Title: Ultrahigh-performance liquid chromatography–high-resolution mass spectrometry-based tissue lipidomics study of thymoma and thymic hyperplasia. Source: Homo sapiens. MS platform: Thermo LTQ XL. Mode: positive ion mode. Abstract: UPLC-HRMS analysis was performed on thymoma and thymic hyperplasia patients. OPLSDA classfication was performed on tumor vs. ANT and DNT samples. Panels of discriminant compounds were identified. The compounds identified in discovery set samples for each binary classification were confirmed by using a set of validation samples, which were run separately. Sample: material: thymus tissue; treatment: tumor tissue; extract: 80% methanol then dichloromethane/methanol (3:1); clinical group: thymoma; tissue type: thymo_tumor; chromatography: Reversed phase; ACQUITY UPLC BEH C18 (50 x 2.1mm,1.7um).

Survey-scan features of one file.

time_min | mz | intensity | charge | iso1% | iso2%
8.45 | 565.538 | 1.1e4 | - | - | -
8.47 | 786.564 | 8.4e4 | 1 | 47 | -
8.47 | 786.651 | 4.7e4 | - | - | -
8.47 | 811.682 | 4.2e4 | - | - | -
8.47 | 837.640 | 4.0e4 | - | - | -
8.47 | 429.416 | 3.1e4 | - | - | -
8.47 | 761.453 | 2.4e4 | - | - | -
8.47 | 811.751 | 1.9e4 | - | - | -
8.47 | 761.028 | 1.5e4 | - | - | -
8.47 | 771.576 | 1.4e4 | - | - | -
8.47 | 294.577 | 1.3e4 | - | - | -
8.47 | 283.645 | 1.1e4 | - | - | -
8.48 | 760.654 | 1.2e5 | 1 | 45 | -
8.48 | 200.152 | 5.1e4 | - | - | -
8.48 | 760.448 | 5.0e4 | 3 | 81 | -
8.48 | 800.597 | 2.7e4 | - | - | -
8.48 | 732.630 | 2.0e4 | - | - | -
8.48 | 761.059 | 1.5e4 | - | - | -
8.48 | 761.033 | 1.5e4 | - | - | -
8.50 | 932.622 | 5.9e4 | - | - | -
8.50 | 810.412 | 2.2e4 | 3 | 149 | -
8.50 | 761.045 | 1.6e4 | - | - | -
8.50 | 793.103 | 1.1e4 | - | - | -
8.51 | 761.723 | 2.5e4 | - | - | -
8.51 | 760.369 | 2.5e4 | - | - | -
8.51 | 833.585 | 2.2e4 | - | - | -
8.51 | 810.935 | 1.3e4 | - | - | -
8.53 | 810.680 | 6.7e4 | - | - | -
8.53 | 706.575 | 3.6e4 | - | - | -
8.53 | 429.420 | 2.6e4 | - | - | -
8.53 | 810.772 | 2.6e4 | - | - | -
8.53 | 196.252 | 2.5e4 | - | - | -
8.53 | 760.914 | 1.8e4 | - | - | -
8.53 | 810.867 | 1.7e4 | - | - | -
8.53 | 813.558 | 1.6e4 | - | - | -
8.53 | 810.385 | 1.6e4 | 3 | 233 | -
8.53 | 810.271 | 1.5e4 | - | - | -
8.53 | 196.383 | 1.4e4 | - | - | -
8.53 | 524.643 | 1.1e4 | - | - | -
8.54 | 811.642 | 1.2e5 | - | - | -
